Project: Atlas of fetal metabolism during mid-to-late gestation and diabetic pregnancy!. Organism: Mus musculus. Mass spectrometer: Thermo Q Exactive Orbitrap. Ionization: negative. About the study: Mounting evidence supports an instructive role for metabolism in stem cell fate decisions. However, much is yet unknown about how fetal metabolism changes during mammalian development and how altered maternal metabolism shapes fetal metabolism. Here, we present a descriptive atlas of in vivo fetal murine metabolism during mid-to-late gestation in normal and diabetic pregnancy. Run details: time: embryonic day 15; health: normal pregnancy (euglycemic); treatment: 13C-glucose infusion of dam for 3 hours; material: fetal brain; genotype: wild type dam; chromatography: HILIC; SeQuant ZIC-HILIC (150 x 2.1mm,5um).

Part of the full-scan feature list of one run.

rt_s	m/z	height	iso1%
1373	265.147	4.2e4	-
1373	292.191	3.9e4	-
1373	94.955	2.8e4	-
1373	233.923	2.7e4	-
1373	330.921	2.5e4	-
1373	264.160	2.1e4	-
1373	156.954	1.9e4	-
1373	292.891	1.9e4	-
1373	155.946	1.8e4	-
1373	276.196	1.8e4	-
1373	94.976	1.8e4	-
1373	316.044	1.7e4	-
1373	430.870	1.5e4	-
1373	525.972	1.5e4	-
1376	406.901	1.8e5	21
1376	232.924	1.7e5	-
1376	297.152	1.1e5	17
1376	490.873	1.1e5	-
1376	492.870	9.2e4	-
1376	488.876	6.8e4	-
1376	272.883	5.8e4	-
1376	485.133	5.1e4	-
1376	290.029	4.7e4	-
1376	494.867	3.9e4	-
1376	184.952	3.8e4	-
1376	310.901	3.8e4	-
1376	226.180	3.7e4	-
1376	499.148	3.7e4	-
1376	194.939	3.6e4	-
1376	484.878	3.2e4	-
1376	318.904	3.0e4	-
1376	207.011	2.4e4	-
1376	398.872	2.4e4	-
1376	221.154	2.4e4	-
1376	471.117	2.2e4	-
1376	316.906	2.2e4	-
1376	234.921	1.9e4	-
1376	210.931	1.7e4	-
1376	428.872	1.6e4	-
1376	388.891	1.6e4	-
1376	148.951	1.6e4	-
1376	360.887	1.5e4	-
1376	361.259	1.5e4	-
1376	286.911	1.4e4	-
1380	235.181	9.3e4	19
1380	189.130	6.8e4	-
1380	235.953	6.0e4	-
1380	182.940	4.4e4	-
1380	208.934	4.4e4	-
1380	247.181	3.6e4	-
1380	160.075	2.1e4	-
1380	248.165	1.9e4	-
1380	94.983	1.9e4	-
1380	236.165	1.8e4	-
1380	329.287	1.7e4	-
1380	313.930	1.5e4	-
1380	195.102	1.5e4	-
1380	166.060	1.4e4	-
1380	176.842	1.3e4	-
1383	183.029	1.3e5	-
1383	182.987	1.1e5	-
1383	248.973	4.5e4	-
1383	185.026	3.7e4	-
1383	205.159	3.2e4	-
1383	160.910	2.9e4	-
1383	133.064	2.3e4	-
1383	105.934	2.1e4	-
1383	123.901	2.1e4	-
1383	233.190	1.6e4	-
1383	420.853	1.5e4	-
1386	191.018	8.4e4	-
1386	411.089	8.0e4	18
1386	114.935	4.5e4	-
1386	343.063	4.4e4	-
1386	358.880	3.2e4	-
1386	184.985	2.7e4	-
1386	163.111	2.7e4	-
1386	158.910	2.6e4	-
1386	94.969	2.5e4	-
1386	192.022	2.3e4	-
1386	209.029	1.8e4	-
1386	186.517	1.7e4	-
1386	167.118	1.7e4	-
1386	338.894	1.4e4	-
1389	193.025	2.3e4	-
1393	182.898	1.4e5	-
1393	184.894	4.3e4	-
1393	185.028	4.1e4	-
1393	94.955	2.9e4	-
1393	120.044	2.4e4	-
1393	165.998	1.3e4	-
1396	306.076	3.2e4	-
1396	414.874	1.6e4	-
1400	139.006	3.9e4	-
1407	94.976	1.8e4	-
1411	184.989	5.0e4	-
1411	79.956	2.4e4	-
1411	116.933	2.1e4	-
1414	184.937	5.9e4	-
1414	396.025	4.2e4	-
1414	94.989	3.1e4	-
1414	132.029	1.5e4	-
1414	184.994	1.4e4	-
1418	336.898	9.3e4	26
1418	109.941	1.5e4	-
1422	184.933	5.1e4	-
1422	94.969	3.3e4	-
1422	124.006	2.7e4	-
1422	182.926	2.4e4	-
1422	166.030	2.2e4	-
1422	398.020	2.1e4	-
1422	200.911	1.4e4	-
1425	182.896	1.6e5	-
1425	182.995	5.4e4	-
1425	184.892	5.1e4	-
1425	94.954	3.3e4	-
1425	186.932	2.3e4	-
1425	165.996	2.0e4	-
1425	109.003	1.5e4	-
1429	183.027	1.5e5	-
1429	185.026	5.6e4	-
1429	95.004	3.1e4	-
1429	184.928	1.9e4	-
1429	94.982	1.9e4	-
1432	335.901	2.2e4	-
1436	182.955	1.4e5	-
1440	184.952	4.3e4	-
1440	166.110	2.0e4	-
1443	166.060	1.7e4	-
1443	518.848	1.5e4	-
1443	169.086	1.5e4	-
1447	182.991	1.5e5	-
1447	440.871	3.1e4	-
1447	166.077	2.4e4	-
1450	380.905	4.3e4	-
1450	94.969	2.9e4	-
1450	259.920	2.6e4	-
1450	165.998	1.3e4	-
1454	183.030	1.4e5	-
1454	95.004	2.5e4	-
1454	184.925	1.5e4	-
1454	166.045	1.4e4	-
1458	182.936	1.6e5	-
1461	182.932	7.6e4	-
1461	184.987	5.2e4	-
1461	79.956	2.5e4	-
1461	439.874	1.4e4	-
1472	184.894	4.4e4	-
1472	94.982	1.7e4	-
1472	166.060	1.6e4	-
1476	182.898	1.4e5	-
1479	182.981	2.3e4	-
1483	166.110	2.5e4	-
1483	379.908	2.5e4	-
1486	182.956	1.4e5	-
1486	184.952	4.3e4	-
1490	182.925	2.1e4	-
1490	167.052	1.9e4	-
1494	185.028	4.0e4	-
1494	241.964	2.2e4	-
1494	94.955	1.9e4	-
1497	182.937	1.5e5	-
1497	301.931	1.8e4	-
1501	166.046	1.6e4	-
1501	424.912	1.3e4	-
1504	132.928	1.4e4	-
1508	109.003	1.3e4	-
1511	183.028	1.3e5	-
1511	77.013	2.0e4	-
1511	166.060	1.6e4	-
1515	182.990	1.6e5	-
1518	184.986	5.5e4	-
1518	94.991	4.3e4	-
1518	79.956	2.6e4	-
1522	166.076	2.5e4	-
1525	182.935	1.6e5	-
1525	182.988	1.4e5	-
1525	184.931	4.8e4	-
1525	166.029	2.3e4	-
1529	183.028	1.6e5	-
1529	185.026	5.2e4	-
1529	166.110	2.3e4	-
1529	166.047	1.7e4	-
1532	182.942	2.7e4	-
1540	94.991	3.9e4	-
1540	167.052	1.9e4	-
1540	166.060	1.8e4	-
1540	91.030	1.4e4	-
1543	184.891	3.2e4	-
1558	182.997	4.6e4	-
1558	184.989	4.6e4	-
1558	182.925	2.2e4	-
1558	166.077	2.1e4	-
1558	106.040	1.7e4	-
1565	79.956	2.6e4	-
1568	94.992	3.2e4	-
1576	184.924	1.3e4	-
1579	169.086	1.4e4	-
1586	166.060	1.7e4	-
1593	182.896	1.2e5	-
1597	182.988	1.1e5	-
1604	183.030	1.4e5	-
1604	184.951	4.4e4	-
1604	185.028	4.4e4	-
1604	95.004	1.3e4	-
1607	182.981	3.3e4	-
1607	79.955	3.0e4	-
1607	166.046	1.8e4	-
1611	182.941	2.4e4	-
1614	94.992	2.5e4	-
1614	166.075	2.4e4	-
1621	182.898	1.5e5	-
1621	182.937	1.4e5	-
1621	182.979	5.3e4	-
1621	182.944	4.9e4	-
1621	184.934	4.0e4	-
1621	184.978	1.6e4	-
1621	184.926	1.5e4	-
1628	184.989	4.7e4	-
1632	182.930	5.7e4	-
1635	167.052	2.0e4	-
1639	166.108	1.9e4	-
1642	182.896	1.2e5	-
1642	184.967	9.4e4	-
1646	94.992	2.3e4	-
1649	166.045	1.9e4	-
1653	182.990	1.5e5	-
1653	184.936	3.4e4	-
1656	185.026	4.9e4	-
1660	116.927	3.6e4	-
1660	194.905	3.3e4	-
